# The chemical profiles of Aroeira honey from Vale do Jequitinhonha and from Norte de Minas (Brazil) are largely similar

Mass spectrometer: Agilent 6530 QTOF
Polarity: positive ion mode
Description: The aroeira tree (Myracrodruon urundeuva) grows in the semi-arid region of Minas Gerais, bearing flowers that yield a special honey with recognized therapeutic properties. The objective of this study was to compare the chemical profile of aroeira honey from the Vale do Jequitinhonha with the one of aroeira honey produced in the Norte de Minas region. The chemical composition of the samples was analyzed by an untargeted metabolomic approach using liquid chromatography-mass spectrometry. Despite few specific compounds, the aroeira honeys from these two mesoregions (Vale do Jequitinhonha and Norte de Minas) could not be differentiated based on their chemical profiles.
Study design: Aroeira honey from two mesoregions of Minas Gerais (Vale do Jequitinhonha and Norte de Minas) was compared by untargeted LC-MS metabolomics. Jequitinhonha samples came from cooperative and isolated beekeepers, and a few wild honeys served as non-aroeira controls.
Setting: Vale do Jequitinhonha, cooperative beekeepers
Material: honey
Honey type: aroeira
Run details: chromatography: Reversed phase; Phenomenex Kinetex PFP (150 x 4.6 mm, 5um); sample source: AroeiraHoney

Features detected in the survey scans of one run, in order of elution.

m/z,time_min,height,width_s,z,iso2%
241.040,10.46,9.5e2,12,-,-
189.128,10.47,3.1e3,8,-,-
351.171,10.47,2.4e3,7,-,-
200.060,10.47,2.2e3,12,-,-
343.175,10.47,2.0e3,2,-,-
139.075,10.47,1.7e3,6,-,-
124.991,10.47,1.5e3,9,-,-
293.100,10.47,1.4e3,4,-,-
132.101,10.47,1.2e3,10,-,-
186.149,10.47,1.2e3,9,-,-
227.114,10.47,1.1e3,6,-,-
241.043,10.47,1.1e3,5,-,-
313.172,10.47,1.0e3,13,-,-
123.116,10.48,3.8e3,5,-,-
371.155,10.48,2.0e3,7,-,-
312.165,10.48,1.6e3,7,-,-
139.006,10.48,1.3e3,15,-,-
328.143,10.48,1.0e3,7,-,-
339.133,10.48,1.0e3,6,-,-
225.147,10.48,1.0e3,5,-,-
277.142,10.48,9.8e2,3,-,-
207.032,10.48,9.5e2,10,-,-
287.110,10.49,2.0e3,7,-,-
393.111,10.49,2.0e3,5,-,-
219.062,10.49,1.7e3,9,-,-
365.100,10.49,1.4e3,4,-,-
138.089,10.51,1.7e3,11,-,-
179.054,10.51,1.1e3,4,-,-
184.083,10.51,1.1e3,7,-,-
374.197,10.51,1.8e3,4,-,-
303.176,10.51,1.6e3,14,-,-
245.080,10.51,1.3e3,11,-,-
539.265,10.52,1.4e3,3,-,-
167.062,10.52,1.3e3,5,-,-
455.184,10.52,9.6e2,5,-,-
255.267,10.52,9.6e2,12,-,-
149.097,10.53,2.3e3,5,-,-
249.147,10.53,1.8e3,5,-,-
317.118,10.53,1.5e3,23,-,-
209.155,10.54,2.2e3,4,-,-
377.213,10.54,1.4e3,4,-,-
125.096,10.54,1.2e3,10,-,-
210.117,10.54,1.1e3,3,-,-
197.116,10.54,9.9e2,6,-,-
197.050,10.55,2.7e3,6,-,-
355.130,10.55,2.6e3,6,-,-
363.112,10.55,1.2e3,15,-,-
199.064,10.56,1.9e3,8,-,-
311.138,10.56,1.7e3,7,-,-
449.791,10.56,1.3e3,32,-,-
446.798,10.56,1.2e3,5,-,-
130.065,10.56,1.1e3,4,-,-
311.103,10.56,2.3e3,6,-,-
261.126,10.56,1.6e3,15,-,-
323.138,10.56,1.4e3,5,-,-
303.143,10.56,1.3e3,3,-,-
327.141,10.56,1.1e3,6,-,-
289.155,10.56,1.1e3,7,-,-
241.138,10.57,1.5e3,5,-,-
150.128,10.57,1.4e3,13,-,-
369.062,10.57,1.0e3,22,-,-
477.203,10.58,2.5e3,5,1,-
217.107,10.59,2.8e3,5,-,-
391.282,10.59,1.4e3,10,-,-
285.126,10.59,1.2e3,9,-,-
427.151,10.59,1.1e3,5,-,-
318.158,10.59,9.4e2,7,-,-
173.080,10.60,2.8e3,8,-,-
267.114,10.60,2.1e3,11,-,-
369.144,10.60,1.2e3,4,-,-
234.148,10.60,1.1e3,24,-,-
347.119,10.61,2.9e3,10,-,-
281.093,10.61,1.9e3,4,-,-
155.070,10.61,1.4e3,8,-,-
303.179,10.61,1.3e3,4,-,-
150.124,10.61,1.3e3,15,-,-
323.109,10.61,1.1e3,4,-,-
243.942,10.61,1.1e3,18,-,-
215.126,10.61,9.6e2,14,-,-
133.100,10.61,1.7e3,7,-,-
365.105,10.61,1.3e3,8,-,-
200.058,10.61,1.1e3,10,-,-
139.077,10.61,9.7e2,8,-,-
339.134,10.62,2.9e3,6,-,-
388.130,10.62,1.7e3,21,-,-
111.044,10.62,1.5e3,10,-,-
105.034,10.62,1.2e3,17,-,-
340.131,10.62,1.1e3,5,-,-
153.136,10.62,1.0e3,10,-,-
180.145,10.62,1.0e3,4,-,-
347.122,10.64,2.8e3,33,-,-
235.044,10.64,2.2e3,4,-,-
165.053,10.64,2.0e3,8,-,-
265.024,10.64,1.6e3,12,-,-
240.994,10.64,1.1e3,5,-,-
105.045,10.64,9.5e2,4,-,-
140.959,10.64,9.4e2,7,-,-
128.951,10.65,2.0e3,38,-,-
460.274,10.65,1.9e3,4,-,-
414.270,10.65,1.7e3,30,-,-
